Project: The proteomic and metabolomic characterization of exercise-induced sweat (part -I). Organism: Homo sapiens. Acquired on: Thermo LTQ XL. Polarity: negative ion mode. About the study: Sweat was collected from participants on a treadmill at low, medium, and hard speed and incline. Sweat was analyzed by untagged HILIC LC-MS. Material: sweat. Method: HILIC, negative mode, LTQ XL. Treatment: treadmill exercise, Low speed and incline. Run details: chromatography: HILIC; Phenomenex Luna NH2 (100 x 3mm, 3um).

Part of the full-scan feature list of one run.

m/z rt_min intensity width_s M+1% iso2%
166.015 1.07 1.9e4 3 - -
137.010 2.01 2.2e4 1 - -
121.030 2.62 2.2e4 1 - -
175.044 3.49 2.1e4 2 - -
121.030 4.35 2.2e4 1 - -
115.040 4.53 2.2e4 3 - -
186.790 4.67 2.2e4 2 - -
127.016 5.13 2.0e4 2 - -
186.823 5.44 2.1e4 2 - -
166.016 5.60 2.2e4 2 - -
166.015 5.96 2.2e4 1 - -
137.010 6.41 2.2e4 1 - -
137.010 6.50 2.3e4 2 - -
109.041 6.61 2.2e4 2 - -
136.052 6.82 2.2e4 2 - -
123.061 6.99 2.3e4 3 - -
163.074 7.04 1.8e4 2 - -
100.962 7.13 2.1e4 6 - -
186.789 7.25 2.2e4 1 - -
123.062 7.26 2.2e4 3 - -
108.043 7.39 2.2e4 2 - -
108.043 7.51 2.2e4 1 - -
154.062 7.59 2.0e4 2 - -
166.015 7.63 2.1e4 1 - -
100.961 7.85 2.1e4 2 - -
136.052 8.03 2.1e4 2 - -
109.041 8.20 2.2e4 3 - -
186.786 8.22 2.3e4 2 - -
137.010 8.66 1.9e4 2 - -
115.041 8.69 2.0e4 2 - -
166.015 8.74 2.2e4 3 - -
109.041 8.77 2.1e4 4 - -
137.010 8.85 2.2e4 2 - -
186.826 8.96 1.6e4 2 - -
100.961 9.05 1.9e4 2 - -
107.045 9.16 1.8e4 2 - -
115.041 9.27 1.5e4 2 - -
100.961 9.38 1.8e4 3 - -
107.026 9.42 2.2e4 2 - -
100.961 9.46 1.7e4 2 - -
